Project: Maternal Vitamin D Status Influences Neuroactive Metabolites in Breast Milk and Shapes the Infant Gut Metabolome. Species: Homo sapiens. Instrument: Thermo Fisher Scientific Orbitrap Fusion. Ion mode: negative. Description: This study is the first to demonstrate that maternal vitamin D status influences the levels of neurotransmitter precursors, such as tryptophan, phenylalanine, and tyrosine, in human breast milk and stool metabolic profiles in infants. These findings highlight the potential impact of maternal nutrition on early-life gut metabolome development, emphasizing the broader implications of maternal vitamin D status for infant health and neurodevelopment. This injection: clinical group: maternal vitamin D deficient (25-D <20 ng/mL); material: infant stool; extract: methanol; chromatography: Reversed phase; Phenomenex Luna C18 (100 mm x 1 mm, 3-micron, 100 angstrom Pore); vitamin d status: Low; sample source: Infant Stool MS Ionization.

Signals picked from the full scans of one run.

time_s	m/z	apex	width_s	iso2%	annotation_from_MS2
3	482.789	5.0e5	4	-
3	554.719	1.7e5	4	16
9	146.939	4.3e5	2	-
11	158.082	1.6e5	7	-
15	146.939	4.4e5	4	-
25	146.939	3.4e5	3	-
28	158.082	1.5e5	6	-
29	146.939	3.3e5	2	-
36	146.939	3.0e5	2	-
40	146.939	3.0e5	23	-
47	116.928	4.0e5	6	-
50	158.082	1.5e5	5	-
52	158.082	1.4e5	3	-
52	145.931	1.4e5	4	-
53	116.928	4.7e5	7	-
54	145.931	1.4e5	2	-
57	116.928	5.1e5	5	-
60	145.931	1.6e5	4	-
61	158.082	1.4e5	5	-
62	116.928	5.4e5	4	-
63	116.928	5.4e5	4	-
64	145.931	1.7e5	5	-
65	158.082	1.5e5	3	-
67	158.082	1.5e5	3	-
68	116.928	5.8e5	3	-
68	145.931	1.6e5	4	-
71	145.931	1.7e5	10	-
72	235.926	1.2e6	52	1
72	207.931	1.9e5	35	-
73	352.853	2.6e5	39	-
74	158.082	1.5e5	2	-
76	116.928	6.2e5	4	-
77	116.929	5.9e5	3	-
79	158.082	1.6e5	5	-
81	158.082	1.6e5	2	-
84	116.928	6.2e5	4	-
85	158.979	1.3e5	2	-
85	158.082	1.4e5	11	-
88	320.886	1.4e5	13	-
89	116.929	4.2e5	2	-
89	306.925	1.6e5	12	-
89	146.961	2.2e5	4	-
90	130.984	1.3e5	3	-
90	365.884	2.3e5	12	-
92	130.984	1.5e5	2	15
92	174.956	2.7e6	17	-
92	304.914	1.2e6	10	3
92	158.979	9.1e5	5	-
92	532.875	1.7e5	7	25
92	160.976	1.3e5	12	-
93	288.936	1.4e6	10	15
93	418.894	5.8e5	7	13
93	402.917	3.8e5	7	27
93	434.872	3.1e5	7	8
93	548.852	2.3e5	7	18
94	146.961	2.6e5	12	-
95	158.979	9.6e5	12	2
95	272.959	5.8e5	9	27
95	130.984	1.6e5	10	-
97	372.901	1.4e5	7	-
97	356.924	1.7e5	7	14
99	226.966	3.3e5	11	15
100	242.943	4.4e5	11	2
103	112.986	6.3e5	6	1	C2F3O2-
104	173.104	2.6e5	10	-	C6H13N4O2-
104	128.960	1.8e5	15	9
104	264.935	1.4e5	10	8
105	168.989	5.0e5	14	-
106	112.986	6.1e5	8	-	C2F3O2-
107	200.965	1.4e5	15	-
107	168.989	5.3e5	8	-
108	173.104	2.3e5	2	-	C6H13N4O2-
110	173.104	2.1e5	2	-	C6H13N4O2-
112	173.104	1.5e5	4	-	C6H13N4O2-
113	159.078	4.2e5	8	-
115	168.989	5.6e5	2	-
115	116.929	4.9e5	3	-
115	146.046	9.9e5	2	-
117	168.989	5.2e5	30	-
117	116.929	5.0e5	3	-
118	284.099	1.7e5	10	-
118	118.051	1.6e5	5	-
121	225.062	4.7e6	16	-
121	298.114	2.5e5	11	-
121	128.035	2.3e5	15	-
121	258.029	1.6e5	14	-
121	118.051	1.5e5	8	-
122	223.046	2.0e5	16	15
123	132.030	4.2e5	6	-	C4H7NO4 [M-H]-
123	262.105	1.4e5	13	-
123	146.046	2.6e6	10	1	C5H9NO4 [M-H]-
123	162.077	1.5e6	13	1	C6H12NO4-
123	124.007	4.7e5	10	-	C2H7NO3S [M-H]-
123	342.140	4.6e5	11	2
124	179.056	2.0e6	17	-
124	161.046	1.9e5	16	-	C6H9O5-
126	116.929	5.7e5	3	-
126	181.072	5.2e5	12	-
128	146.046	2.0e6	6	-
129	339.140	2.0e5	19	-
129	382.135	1.3e5	13	-
130	119.035	8.5e5	6	-
130	345.097	1.7e5	9	5
130	383.167	6.1e5	10	2
130	367.135	5.3e5	10	2
130	338.018	1.4e5	25	5
132	310.078	4.6e5	10	2
133	428.141	5.3e5	20	-
133	101.024	2.5e5	20	-	C4H5O3-
133	256.059	2.4e5	22	-
133	441.173	2.0e5	10	-
133	266.088	4.0e6	17	1	C9H16NO8-
133	220.083	2.3e6	18	1
133	119.035	1.0e6	8	-
136	132.030	1.7e5	9	-	C4H7NO4 [M-H]-
136	357.104	1.4e5	15	-
137	119.035	9.2e5	3	-
139	299.098	1.3e5	10	-
139	296.099	4.0e5	7	-
139	529.189	1.5e5	8	5
140	181.072	3.1e5	11	-
140	165.077	2.7e5	10	-
140	211.082	1.4e5	9	-
140	308.099	1.6e6	7	2
140	116.929	7.0e5	3	-
140	371.119	3.5e5	9	-
141	533.173	6.6e5	8	5
141	209.067	3.1e5	6	-
141	487.167	1.3e5	9	-
144	116.929	9.3e5	2	-
146	135.030	1.8e5	9	-
147	119.035	5.9e5	2	-
147	135.030	2.1e5	3	-
148	318.999	1.8e5	19	-
149	116.928	1.1e6	3	-
149	117.929	1.4e5	16	-
150	116.928	1.2e6	5	-
150	193.035	3.1e5	9	-
152	168.989	5.2e5	10	-
153	119.035	6.3e5	3	-
155	235.926	4.8e5	20	-
156	116.929	1.0e6	3	-
156	119.035	5.5e5	2	-
160	163.061	4.6e5	10	-	C6H11O5-
160	267.072	3.9e5	7	2
162	407.015	3.5e5	18	-
162	361.010	2.5e5	18	-
163	177.040	2.3e5	12	-	2-keto-3-deoxy-d-gluconic acid, C6H10O6 [M-H]-
165	486.146	1.8e5	10	4
166	426.034	3.2e5	16	3
166	308.099	2.4e7	15	2
167	617.204	4.7e6	10	7	C22H37N2O18-
168	308.088	1.4e5	11	-
169	308.090	1.4e5	5	-
170	408.023	3.6e5	18	-
170	290.088	2.7e5	16	-
171	472.167	1.6e5	14	-
172	116.929	4.2e5	3	-
175	398.094	1.4e5	16	-
179	396.987	1.6e5	7	30
179	344.075	4.1e5	6	31
179	568.118	1.5e5	7	5
180	116.928	5.2e5	8	-
180	197.808	6.8e5	6	48
180	195.811	5.3e5	6	1
181	116.928	5.4e5	5	-
181	259.013	1.5e6	11	4
183	168.989	4.6e5	6	-
185	421.066	3.2e6	15	-
186	422.069	4.4e5	15	-
186	423.061	1.3e5	15	-
189	116.928	6.1e5	8	-
190	633.207	2.5e5	16	6
191	168.989	4.7e5	10	-
192	116.928	6.0e5	4	-
192	164.065	1.3e5	12	-
193	632.204	9.3e5	16	-	C23H38NO19-
194	116.928	6.1e5	11	-
194	235.926	4.4e5	17	-
202	380.041	2.6e5	9	-
202	262.986	2.6e5	12	-
203	163.061	1.3e7	10	1	C6H11O5-
203	327.129	8.3e5	7	2	C12H23O10-
203	145.051	2.6e5	10	-
206	116.928	5.7e5	6	-
207	261.978	2.4e5	15	-
207	331.089	1.9e5	7	-
207	116.929	5.7e5	3	-
208	147.030	2.1e5	4	-
209	174.041	3.5e5	3	-
210	167.021	1.0e6	10	1	C5H3N4O3-
211	147.030	5.0e5	3	-	C5H7O5-
213	147.030	6.2e5	2	-	C5H7O5-
214	116.928	6.7e5	4	-
215	129.019	1.4e5	9	-
215	174.041	7.8e5	12	1
215	147.030	7.1e5	10	1	C5H7O5-
216	462.092	6.0e5	15	4
217	158.082	1.4e5	16	-
219	135.031	3.0e5	11	-	C5H3N4O-
220	162.049	1.5e5	4	-
223	135.031	2.2e5	5	-
225	133.051	3.9e5	3	-
225	161.046	2.3e6	22	-	C6H9O5-
225	116.928	7.0e5	12	-
225	180.067	3.4e5	18	-	Tyrosine, C9H11NO3 [M-H]-
225	259.963	2.7e5	24	-
225	290.088	1.8e5	14	2
225	376.009	1.6e5	19	-
226	133.051	1.1e6	3	-
228	162.049	1.6e5	5	-
232	133.051	2.0e6	2	-
232	348.014	1.4e5	12	2
235	133.051	2.1e6	2	-
240	133.051	1.8e6	6	-
240	116.929	7.2e5	3	-
240	163.061	1.9e5	5	-
242	151.026	2.9e5	5	-
242	128.035	1.4e5	2	-
244	116.928	7.5e5	3	-
245	128.035	1.7e5	4	-
245	163.061	1.7e5	11	-
246	133.051	1.1e6	4	-
248	116.928	7.6e5	4	-
249	133.051	6.1e5	3	-
252	151.026	4.9e5	15	1
254	116.928	7.7e5	2	-
254	161.046	1.3e5	2	-
255	116.928	7.6e5	2	-
256	116.928	7.5e5	5	-
258	158.082	1.4e5	7	-
259	151.026	3.5e5	2	-
261	116.928	7.9e5	5	-
262	168.989	5.8e5	37	-
265	116.928	7.7e5	3	-
267	188.056	2.6e5	6	-	N-acetyl-dl-glutamic acid, C7H11NO5 [M-H]-
269	117.019	5.5e5	2	-	C4H5O4-
269	116.929	7.3e5	2	-
271	116.928	7.7e5	4	-
273	188.056	3.3e5	10	1	N-acetyl-dl-glutamic acid, C7H11NO5 [M-H]-
274	158.082	1.6e5	3	-
276	117.019	8.3e5	2	-	C4H5O4-
277	117.019	8.2e5	3	-	C4H5O4-
277	116.928	7.8e5	9	-
277	168.989	5.3e5	7	-
279	261.942	2.5e5	25	-
282	117.019	7.0e5	6	-
283	116.928	7.7e5	4	-
288	116.928	7.4e5	3	-
288	117.019	5.3e5	5	-
289	207.931	1.3e5	8	-
292	116.928	7.8e5	11	-
292	117.019	3.8e5	7	-
294	116.929	7.4e5	3	-
296	158.082	1.5e5	9	-
297	117.019	1.8e5	11	-
301	147.030	1.3e5	5	-	C5H7O5-
301	145.931	1.3e5	4	-
304	116.928	7.7e5	4	-
305	158.082	1.3e5	7	-
309	116.928	7.6e5	8	-
310	207.931	1.5e5	18	-
310	145.931	1.3e5	8	-
315	116.928	7.5e5	3	-
316	116.929	7.0e5	3	-
320	116.928	7.3e5	3	-
324	116.928	7.3e5	4	-
326	145.931	1.3e5	6	-
326	116.928	7.4e5	5	-
330	116.929	6.0e5	4	-
333	116.928	7.4e5	6	-
337	207.931	1.5e5	16	-
337	145.931	1.3e5	3	-
341	116.928	7.3e5	3	-
343	116.928	6.9e5	2	-
343	352.853	1.9e5	196	-
345	116.928	7.1e5	2	-
346	116.929	5.8e5	2	-
347	158.082	1.6e5	12	-
348	116.928	7.0e5	5	-
351	190.928	1.3e5	167	-
352	207.931	1.4e5	11	-
356	116.928	6.4e5	4	-
358	116.928	7.0e5	11	-
358	145.931	1.3e5	8	-
361	158.082	1.5e5	6	-
367	116.928	6.0e5	3	-
372	116.928	5.9e5	4	-
379	116.929	6.0e5	2	-
380	116.928	6.3e5	2	-
383	158.082	1.3e5	10	-
383	116.928	6.0e5	3	-
385	207.931	1.4e5	25	-
387	116.928	6.2e5	10	-
389	145.931	1.3e5	13	-
391	158.082	1.3e5	9	-
395	116.928	5.5e5	1	-
398	116.928	5.9e5	6	-
400	207.931	1.3e5	5	-
404	116.928	5.6e5	2	-
406	116.928	5.7e5	6	-
407	158.082	1.5e5	4	-
410	116.929	5.1e5	4	-
414	116.928	5.5e5	4	-
417	207.931	1.3e5	13	-
422	116.929	5.1e5	4	-
423	158.082	1.5e5	2	-
423	116.928	5.4e5	6	-
428	158.082	1.3e5	6	-
431	116.928	5.1e5	4	-
432	116.928	5.1e5	2	-
433	116.929	4.8e5	2	-
440	158.082	1.4e5	2	-
442	116.928	4.8e5	5	-
443	158.082	1.5e5	11	-
453	116.928	4.6e5	7	-
454	116.928	4.7e5	3	-
457	158.082	1.4e5	2	-
458	158.082	1.4e5	3	-
459	158.082	1.5e5	4	-
462	190.928	1.3e5	86	-
464	116.929	4.5e5	2	-
465	147.066	1.4e5	3	-	C6H11O4-
467	147.066	1.8e5	2	-	C6H11O4-
471	147.066	2.4e5	4	-	C6H11O4-
472	116.928	4.3e5	11	-
474	158.082	1.3e5	2	-
479	116.928	4.3e5	5	-
479	147.066	2.8e5	12	-	C6H11O4-
485	158.082	1.3e5	2	-
489	116.929	3.6e5	2	-
490	116.929	3.4e5	3	-
491	147.066	1.3e5	6	-
495	158.082	1.5e5	12	-
496	116.928	3.9e5	9	-
499	116.928	3.7e5	3	-
503	158.082	1.4e5	8	-
505	116.928	3.7e5	9	-
506	158.082	1.4e5	5	-
513	158.082	1.3e5	4	-
518	158.082	1.4e5	3	-
520	116.928	3.5e5	7	-
522	116.928	3.4e5	4	-
523	158.082	1.4e5	6	-
525	116.928	3.4e5	11	-
526	116.929	3.3e5	2	-
532	158.082	1.4e5	6	-
537	181.037	3.4e5	23	-
541	116.928	3.2e5	4	-
546	158.082	1.3e5	10	-
546	190.928	1.4e5	172	-
552	116.929	2.7e5	4	-
558	158.082	1.5e5	5	-
561	116.928	3.2e5	4	-
562	158.082	1.4e5	3	-
566	116.929	2.8e5	3	-
570	116.929	3.0e5	4	-
573	116.928	3.1e5	4	-
576	116.928	3.1e5	5	-
578	116.928	3.0e5	3	-
581	158.082	1.4e5	6	-
589	116.928	3.1e5	11	-
594	116.928	2.9e5	2	-
597	116.928	3.0e5	5	-
602	116.928	3.0e5	3	-
609	116.928	3.0e5	5	-
611	158.082	1.5e5	10	-
612	116.929	2.9e5	3	-
612	165.042	2.4e5	11	-
615	116.928	3.1e5	6	-
618	158.082	1.5e5	3	-
623	158.082	1.6e5	6	-
624	116.928	3.0e5	2	-
628	158.082	1.5e5	3	-
634	116.928	3.2e5	11	-
637	116.928	3.3e5	5	-
639	158.082	1.4e5	3	-
641	116.928	3.2e5	3	-
644	116.928	3.2e5	4	-
648	116.928	3.3e5	4	-
651	158.082	1.5e5	4	-
654	116.928	3.4e5	7	-
659	158.082	1.5e5	11	-
659	145.931	1.3e5	12	-
663	116.928	3.5e5	10	-
666	218.103	7.1e5	8	1
666	145.931	1.3e5	7	-
667	158.082	1.6e5	4	-
670	158.082	1.5e5	7	-
671	203.082	2.3e6	9	-
671	407.172	1.6e5	6	-
679	158.082	1.6e5	8	-
680	116.928	3.5e5	6	-
680	145.931	1.5e5	4	-
682	116.928	3.4e5	5	-
683	145.931	1.5e5	3	-
684	207.931	1.5e5	63	-
687	116.928	3.4e5	2	-
689	116.928	3.5e5	8	-
689	145.931	1.5e5	5	-
